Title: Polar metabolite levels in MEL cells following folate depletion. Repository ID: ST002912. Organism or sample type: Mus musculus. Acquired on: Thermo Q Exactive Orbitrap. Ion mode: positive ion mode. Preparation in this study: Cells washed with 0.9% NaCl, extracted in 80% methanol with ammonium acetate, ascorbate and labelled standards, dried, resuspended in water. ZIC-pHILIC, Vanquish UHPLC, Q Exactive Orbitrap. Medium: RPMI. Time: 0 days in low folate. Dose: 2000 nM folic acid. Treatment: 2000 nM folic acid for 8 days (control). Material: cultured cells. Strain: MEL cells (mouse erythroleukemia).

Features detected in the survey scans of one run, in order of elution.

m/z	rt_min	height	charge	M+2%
691.510	1.67	5.2e5	-	-
78.391	1.67	5.0e5	-	-
79.952	1.67	4.8e5	-	-
855.572	1.67	4.7e5	-	-
81.617	1.67	4.5e5	-	-
81.169	1.67	3.3e5	-	-
87.174	1.67	3.2e5	-	-
749.582	1.67	3.1e5	-	-
371.101	1.67	3.0e5	-	-
534.387	1.67	2.9e5	-	-
79.837	1.67	2.6e5	-	-
723.512	1.67	2.6e5	-	-
540.447	1.67	2.6e5	-	-
485.287	1.67	2.4e5	-	-
432.368	1.67	2.3e5	-	-
463.130	1.67	2.1e5	-	-
664.459	1.67	2.1e5	-	-
453.398	1.67	2.0e5	-	-
531.404	1.67	2.0e5	-	-
421.232	1.67	2.0e5	-	-
259.237	1.67	1.6e5	-	-
504.367	1.67	9.1e4	-	-
650.474	1.69	6.3e5	-	-
693.525	1.69	5.7e5	-	-
753.524	1.69	4.9e5	-	-
438.378	1.69	4.5e5	-	-
85.846	1.69	4.4e5	-	-
664.527	1.69	4.0e5	-	-
556.440	1.69	3.9e5	-	-
570.456	1.69	3.6e5	-	-
546.400	1.69	2.9e5	1	72
533.383	1.69	2.8e5	-	-
434.779	1.69	2.6e5	-	-
433.331	1.69	2.5e5	-	-
443.276	1.69	2.4e5	-	-
519.376	1.69	2.3e5	-	-
389.111	1.69	2.2e5	-	-
83.063	1.69	2.2e5	-	-
434.169	1.69	1.9e5	1	-
497.425	1.69	1.8e5	-	-
492.363	1.69	1.6e5	-	-
416.267	1.69	1.5e5	-	-
498.399	1.70	2.1e5	-	-
297.082	1.70	1.0e5	-	-
480.157	1.70	5.8e4	-	-
721.589	1.72	6.9e5	-	-
82.731	1.72	5.9e5	-	-
424.362	1.72	5.8e5	-	-
726.541	1.72	5.5e5	-	-
394.352	1.72	4.7e5	-	-
422.383	1.72	4.5e5	-	-
364.342	1.72	4.4e5	-	-
801.582	1.72	4.2e5	-	-
489.356	1.72	4.0e5	-	-
82.953	1.72	3.8e5	-	-
75.389	1.72	3.5e5	-	-
689.557	1.72	3.4e5	-	-
452.394	1.72	3.4e5	-	-
496.420	1.72	2.9e5	-	-
526.431	1.72	2.9e5	-	-
729.590	1.72	2.8e5	-	-
458.347	1.72	2.8e5	-	-
488.358	1.72	2.7e5	-	-
600.468	1.72	2.7e5	-	-
532.385	1.72	2.6e5	-	-
502.373	1.72	2.4e5	1	-
485.387	1.72	2.3e5	-	-
400.281	1.72	2.3e5	-	-
410.374	1.72	2.1e5	-	-
514.394	1.72	2.0e5	-	-
418.243	1.72	1.9e5	-	-
370.295	1.72	1.8e5	-	-
463.343	1.72	1.6e5	-	-
460.399	1.72	1.6e5	-	-
384.772	1.72	1.4e5	-	-
468.389	1.72	4.3e5	-	-
482.404	1.72	4.3e5	1	-
414.320	1.72	1.7e5	-	-
390.112	1.72	5.5e4	-	-
413.229	1.74	7.2e5	1	-
83.067	1.74	5.9e5	-	-
528.410	1.74	4.9e5	-	-
512.415	1.74	4.8e5	1	-
355.224	1.74	4.6e5	1	-
746.533	1.74	3.7e5	-	-
336.310	1.74	3.3e5	-	-
510.436	1.74	3.1e5	1	-
210.196	1.74	2.8e5	-	-
542.426	1.74	2.7e5	1	-
906.604	1.74	2.6e5	-	-
419.372	1.74	2.6e5	-	-
82.843	1.74	2.5e5	-	-
78.615	1.74	2.1e5	-	-
397.334	1.74	1.9e5	-	-
486.319	1.74	1.8e5	-	-
513.366	1.74	1.7e5	-	-
432.387	1.74	1.6e5	-	-
508.188	1.74	1.4e5	-	-
541.449	1.74	1.4e5	-	-
356.279	1.74	1.3e5	-	-
